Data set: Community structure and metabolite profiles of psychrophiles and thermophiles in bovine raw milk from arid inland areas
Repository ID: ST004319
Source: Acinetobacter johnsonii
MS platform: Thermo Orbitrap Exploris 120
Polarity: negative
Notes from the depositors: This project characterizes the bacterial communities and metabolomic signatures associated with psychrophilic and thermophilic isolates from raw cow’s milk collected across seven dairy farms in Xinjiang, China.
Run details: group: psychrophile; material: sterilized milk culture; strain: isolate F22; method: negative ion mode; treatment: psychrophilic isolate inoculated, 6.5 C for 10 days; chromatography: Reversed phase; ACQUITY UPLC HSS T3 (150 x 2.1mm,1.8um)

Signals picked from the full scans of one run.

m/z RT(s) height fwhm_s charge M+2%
789.5509 361 2.6e4 3 - -
332.2716 361 1.9e4 2 - -
453.1139 362 1.3e5 7 - -
360.1937 362 6.5e4 2 - -
767.5460 362 3.0e4 6 - -
154.9478 362 3.0e4 3 - -
329.1532 362 2.9e4 4 - -
129.0197 362 2.5e4 2 - -
196.9847 362 2.3e4 2 - -
521.3709 362 4.5e4 6 - -
256.0730 362 3.3e4 7 - -
605.0453 362 3.2e4 2 - -
325.1851 362 3.2e4 2 - -
689.0866 362 3.2e4 2 - -
122.0000 362 3.0e4 7 - -
396.2220 362 9.1e4 3 - -
725.0707 362 3.9e4 13 - -
757.4535 362 2.8e4 1 - -
387.1156 362 2.6e4 2 - -
657.1935 362 2.5e4 2 - -
323.0220 363 1.0e5 34 - -
704.2416 363 7.3e4 3 1 -
649.3011 363 6.7e4 3 1 -
632.3122 363 5.3e4 5 - -
208.0984 363 3.8e4 2 - -
633.3151 363 3.6e4 2 - -
448.2215 363 3.6e4 3 - -
329.1386 363 1.6e5 2 1 41
622.2821 363 1.3e5 3 1 28
615.1434 363 9.1e4 4 - -
356.1575 363 5.5e4 2 - -
648.3923 363 4.2e4 2 - -
303.2338 363 3.7e4 4 - -
562.3075 363 3.5e4 6 - -
639.2841 363 3.4e4 4 - -
611.1621 363 3.2e4 2 - -
603.1415 363 5.1e4 6 - -
727.5307 363 4.6e4 9 - -
635.1526 363 4.1e4 13 - -
612.4144 363 4.1e4 3 - -
748.5781 363 3.3e4 12 - -
965.2149 363 3.1e4 2 - -
441.1930 363 3.0e4 3 - -
707.4897 363 2.9e4 5 - -
662.1455 363 1.9e4 4 - -
408.2975 364 3.4e4 6 - -
721.5053 364 3.2e4 3 - -
154.9478 364 3.2e4 4 - -
504.1016 364 2.1e4 3 - -
775.0647 364 4.3e4 1 - -
146.9939 364 3.8e4 11 - -
112.0520 364 3.1e4 3 - -
679.5652 364 3.0e4 2 - -
263.1659 364 3.0e4 2 - -
211.0992 364 2.9e4 3 - -
720.1260 364 8.9e4 4 - -
803.0603 364 6.4e4 3 - -
931.0857 364 5.4e4 3 - -
848.1498 364 5.2e4 2 - -
153.0198 364 3.6e4 8 - -
671.0827 364 2.5e4 5 - -
953.3995 364 6.1e4 2 1 -
634.1476 364 5.8e4 7 - -
249.1503 364 4.6e4 4 - -
244.9860 364 4.2e4 12 - -
674.5165 364 4.1e4 18 - -
773.5363 364 3.5e4 4 - -
500.2798 364 3.5e4 7 - -
297.0479 365 1.4e5 3 - -
693.1058 365 3.9e4 3 - -
293.2129 365 3.3e4 16 - -
352.9259 365 2.5e4 2 - -
700.4971 365 4.5e4 8 - -
376.3079 365 2.5e4 3 - -
783.3723 365 9.3e4 3 1 -
333.2850 365 5.6e4 7 - -
417.2119 365 4.7e4 6 - -
869.6483 365 3.0e4 7 - -
353.2161 366 5.9e4 5 - -
481.1577 366 4.8e4 2 - -
476.1425 366 3.7e4 3 - -
814.4349 366 3.7e4 4 - -
528.1835 366 3.6e4 8 - -
609.4261 366 3.6e4 5 - -
221.1552 366 3.5e4 3 - -
563.0673 366 2.8e4 4 - -
469.1090 366 1.3e5 3 - -
331.2053 366 3.8e4 3 - -
704.5251 366 3.4e4 3 - -
468.1240 366 2.6e4 3 - -
551.1286 366 2.3e4 3 - -
532.1320 366 3.8e4 3 - -
134.0476 366 3.6e4 39 - -
463.0974 366 3.3e4 2 - -
115.9211 367 1.5e5 62 - -
134.8655 367 1.3e5 53 - -
617.2670 367 7.8e4 2 1 -
829.5812 367 3.7e4 7 - -
642.2710 367 3.4e4 17 - -
796.5490 367 2.9e4 3 - -
895.1731 367 1.3e5 3 1 -
202.0443 367 4.5e4 40 - -
577.1848 367 4.4e4 12 - -
329.1530 367 2.6e4 2 - -
667.1541 367 5.8e4 5 - -
912.1638 367 5.5e4 1 - -
850.6036 367 4.2e4 12 - -
350.0408 367 3.4e4 15 - -
114.0564 367 3.2e4 6 - -
727.0686 367 3.1e4 3 - -
866.5407 367 3.0e4 5 - -
888.6799 367 2.8e4 2 - -
702.5133 367 2.5e4 3 - -
855.5984 368 4.3e4 9 - -
821.6338 368 4.2e4 13 - -
632.1730 368 4.0e4 1 - -
708.1520 368 3.7e4 6 - -
355.1956 368 1.4e5 3 - -
679.1541 368 6.3e4 4 - -
867.0727 368 5.5e4 3 - -
256.0729 368 5.2e4 4 - -
349.2421 368 3.8e4 2 - -
118.9331 368 3.0e4 5 - -
818.6307 368 2.8e4 2 - -
554.1790 368 2.4e4 2 - -
599.1328 368 8.5e4 5 - -
784.1387 368 7.0e4 3 - -
565.3492 368 4.9e4 6 - -
509.1712 368 4.4e4 9 - -
309.2078 368 4.0e4 2 - -
790.5985 368 3.3e4 5 - -
820.5665 368 3.2e4 3 - -
218.9638 368 2.9e4 4 - -
591.1236 368 2.7e4 3 - -
278.2213 368 4.6e4 12 - -
669.0875 368 4.6e4 10 - -
757.1191 368 4.3e4 2 - -
611.1622 368 3.8e4 3 - -
717.1605 368 3.6e4 2 - -
935.5957 368 2.9e4 2 - -
714.1309 368 2.8e4 2 - -
467.1260 369 9.9e4 34 - -
698.1605 369 9.3e4 3 1 -
671.1411 369 5.0e4 4 - -
753.0989 369 4.6e4 2 - -
744.5545 369 4.2e4 5 - -
315.2549 369 2.9e4 6 - -
131.0354 369 3.2e4 3 - -
715.1307 369 3.0e4 3 - -
525.1167 369 2.5e4 2 - -
457.0258 369 4.0e4 3 - -
444.2504 369 3.3e4 2 - -
591.4647 370 1.4e5 34 - -
614.1455 370 9.9e4 10 - -
136.8633 370 5.7e4 7 - -
708.1520 370 4.3e4 3 - -
112.0520 370 3.3e4 3 - -
959.1860 370 1.0e5 2 - -
442.1046 370 6.5e4 20 - -
743.1673 370 6.1e4 3 - -
395.2659 370 3.0e4 3 - -
848.1498 370 5.9e4 4 - -
748.5851 370 4.1e4 8 - -
448.2212 370 3.8e4 5 - -
726.6281 370 3.7e4 7 - -
561.0241 370 3.7e4 2 - -
607.4236 371 1.3e5 16 - -
550.1121 371 9.3e4 2 - -
426.8775 371 6.3e4 2 - -
317.0730 371 5.8e4 2 - -
931.0863 371 5.3e4 2 - -
432.8690 371 4.6e4 2 - -
523.0935 371 4.4e4 2 - -
257.0700 371 4.2e4 6 - -
441.1927 371 3.7e4 4 - -
404.1304 371 3.6e4 7 - -
861.6430 371 3.2e4 8 - -
299.0443 371 1.5e5 3 - -
349.0557 371 1.1e5 2 - -
428.8747 371 1.1e5 3 - -
472.8831 371 7.9e4 3 - -
315.0583 371 7.2e4 3 - -
318.9054 371 6.0e4 2 - -
393.2685 371 5.7e4 22 - -
478.8746 371 5.3e4 2 - -
337.2391 371 4.4e4 2 - -
811.3407 371 4.1e4 7 - -
474.8804 371 1.3e5 3 - -
476.8772 371 1.2e5 2 - -
430.8717 371 9.2e4 2 - -
731.1669 371 8.2e4 7 - -
328.2864 371 5.3e4 4 - -
351.0530 371 4.7e4 2 - -
576.3059 371 4.6e4 2 - -
316.9084 371 3.9e4 2 - -
138.8904 371 3.8e4 4 - -
605.0475 371 3.7e4 6 - -
978.7559 371 3.7e4 11 - -
372.1585 371 3.4e4 3 - -
514.3128 371 1.6e5 3 - -
